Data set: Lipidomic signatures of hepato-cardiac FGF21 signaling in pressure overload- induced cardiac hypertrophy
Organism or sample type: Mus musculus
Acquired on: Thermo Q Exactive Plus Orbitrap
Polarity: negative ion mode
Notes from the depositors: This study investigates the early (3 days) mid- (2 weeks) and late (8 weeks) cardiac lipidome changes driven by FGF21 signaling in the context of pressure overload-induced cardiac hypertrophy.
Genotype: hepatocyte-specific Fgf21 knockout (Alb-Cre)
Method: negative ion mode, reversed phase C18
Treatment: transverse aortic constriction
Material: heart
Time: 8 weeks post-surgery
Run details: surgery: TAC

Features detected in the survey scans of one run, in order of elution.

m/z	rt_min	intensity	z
962.6874	13.80	1.1e5	1
451.0395	13.80	7.9e4	-
197.8071	13.80	7.4e4	-
597.0189	13.80	6.7e4	-
563.0333	13.80	6.3e4	-
485.0249	13.80	6.2e4	-
336.9935	13.80	5.9e4	-
591.0280	13.80	5.7e4	-
210.8479	13.82	1.4e5	-
885.7081	13.82	1.4e5	-
212.9974	13.82	8.8e4	-
234.9997	13.82	8.2e4	-
337.2062	13.82	6.3e4	-
732.5927	13.82	6.1e4	-
277.0107	13.82	5.9e4	-
437.0235	13.83	1.0e5	-
399.0103	13.83	6.6e4	-
973.6698	13.84	3.4e5	1
742.6328	13.84	1.5e5	-
839.6200	13.84	1.3e5	1
746.6103	13.84	1.2e5	-
1139.8787	13.84	9.7e4	-
675.0476	13.84	6.7e4	-
301.0120	13.84	6.1e4	-
401.0429	13.84	5.9e4	-
271.0012	13.84	5.7e4	-
178.8578	13.86	3.6e5	-
849.6637	13.86	3.1e5	1
758.6079	13.86	2.4e5	1
799.6735	13.86	1.8e5	1
927.6802	13.86	1.7e5	1
176.8584	13.86	1.7e5	-
1008.6224	13.86	1.6e5	1
210.8479	13.86	1.5e5	-
1007.6231	13.86	1.1e5	-
861.5949	13.86	9.9e4	-
889.6745	13.86	8.8e4	-
1009.7472	13.86	8.6e4	-
781.6154	13.86	7.6e4	-
353.0049	13.86	6.2e4	-
764.6083	13.86	6.2e4	-
166.8900	13.86	6.0e4	-
467.0341	13.86	6.0e4	-
317.0063	13.86	5.8e4	-
808.6242	13.87	2.3e5	1
799.6603	13.87	1.1e5	1
862.6545	13.87	9.6e4	-
321.0182	13.87	6.9e4	-
563.0163	13.87	6.4e4	-
547.0584	13.87	6.2e4	-
591.0480	13.87	6.0e4	-
481.0134	13.87	5.8e4	-
247.1087	13.87	5.7e4	-
1100.7702	13.88	1.6e5	1
627.0294	13.88	5.9e4	-
191.0817	13.88	5.8e4	-
749.5886	13.89	3.0e5	1
874.6343	13.89	2.3e5	-
782.6078	13.89	2.0e5	-
230.9879	13.89	7.4e4	-
381.0199	13.89	5.8e4	-
1000.7391	13.91	3.4e5	1
236.9300	13.92	1.9e5	-
888.6717	13.92	1.4e5	-
332.9986	13.92	6.7e4	-
245.0041	13.92	6.6e4	-
495.0289	13.92	5.7e4	-
641.0249	13.92	5.7e4	-
1026.7550	13.94	2.2e5	1
682.5920	13.96	2.7e5	-
246.8948	13.96	1.4e5	-
938.6874	13.96	8.0e4	-
349.0135	13.96	7.0e4	-
363.0095	13.96	6.2e4	-
252.9906	13.96	6.0e4	-
641.0451	13.96	5.9e4	-
698.6312	13.97	1.5e5	-
391.0026	13.97	7.1e4	-
232.9296	13.97	6.8e4	-
208.9836	13.97	6.0e4	-
381.2325	13.97	6.0e4	-
160.9727	13.97	6.0e4	-
1007.7338	13.99	2.5e5	1
1076.7702	13.99	1.2e5	-
826.6346	13.99	1.0e5	-
1012.8758	13.99	7.2e4	-
797.4817	13.99	7.2e4	-
315.0079	13.99	7.0e4	-
223.0195	13.99	6.4e4	-
271.0213	13.99	6.2e4	-
232.9840	13.99	5.8e4	-
176.8584	14.00	1.9e5	-
198.8637	14.00	1.3e5	-
161.8883	14.00	1.0e5	-
463.0227	14.00	7.8e4	-
367.0206	14.00	6.8e4	-
605.0440	14.00	6.6e4	-
873.6806	14.02	3.4e5	1
800.6190	14.02	1.8e5	1
970.6669	14.02	1.7e5	-
